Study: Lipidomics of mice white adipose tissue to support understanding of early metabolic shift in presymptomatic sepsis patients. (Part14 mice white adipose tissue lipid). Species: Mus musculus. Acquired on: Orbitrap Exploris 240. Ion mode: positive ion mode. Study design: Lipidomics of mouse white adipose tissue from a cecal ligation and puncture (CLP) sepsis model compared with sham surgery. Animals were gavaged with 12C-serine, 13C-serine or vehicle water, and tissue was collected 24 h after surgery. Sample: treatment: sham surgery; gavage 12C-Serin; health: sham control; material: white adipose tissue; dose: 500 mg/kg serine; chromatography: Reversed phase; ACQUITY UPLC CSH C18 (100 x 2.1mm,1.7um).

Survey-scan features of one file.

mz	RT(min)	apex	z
1334.347	14.47	2.3e5	-
278.893	14.47	1.8e5	-
682.180	14.47	1.6e5	-
834.232	14.47	1.4e5	-
756.635	14.47	1.4e5	-
499.314	14.47	1.2e5	-
956.791	14.48	2.0e5	1
970.805	14.48	1.8e5	1
520.333	14.48	1.7e5	-
751.556	14.48	1.6e5	-
1478.242	14.48	1.6e5	-
214.089	14.48	1.5e5	-
777.574	14.48	1.4e5	-
818.278	14.48	1.2e5	-
634.541	14.48	1.2e5	-
483.409	14.48	1.2e5	-
758.223	14.49	2.4e5	-
985.826	14.49	1.4e5	-
648.629	14.50	1.4e6	-
671.615	14.50	4.4e5	-
569.434	14.50	2.2e5	-
806.686	14.50	1.4e5	-
681.845	14.50	1.2e5	-
721.719	14.52	4.7e5	-
829.716	14.52	1.7e5	1
918.724	14.54	2.1e5	-
832.702	14.56	1.3e5	-
1325.322	14.57	3.8e5	1
906.259	14.58	1.3e6	-
907.260	14.58	1.2e6	1
677.512	14.58	1.0e6	1
698.630	14.58	1.0e6	1
866.692	14.58	1.5e5	-
841.688	14.58	1.3e5	-
912.766	14.59	5.0e5	1
860.734	14.59	3.7e5	-
933.696	14.59	2.3e5	-
962.322	14.59	1.6e5	1
881.662	14.59	1.3e5	-
839.673	14.59	1.2e5	-
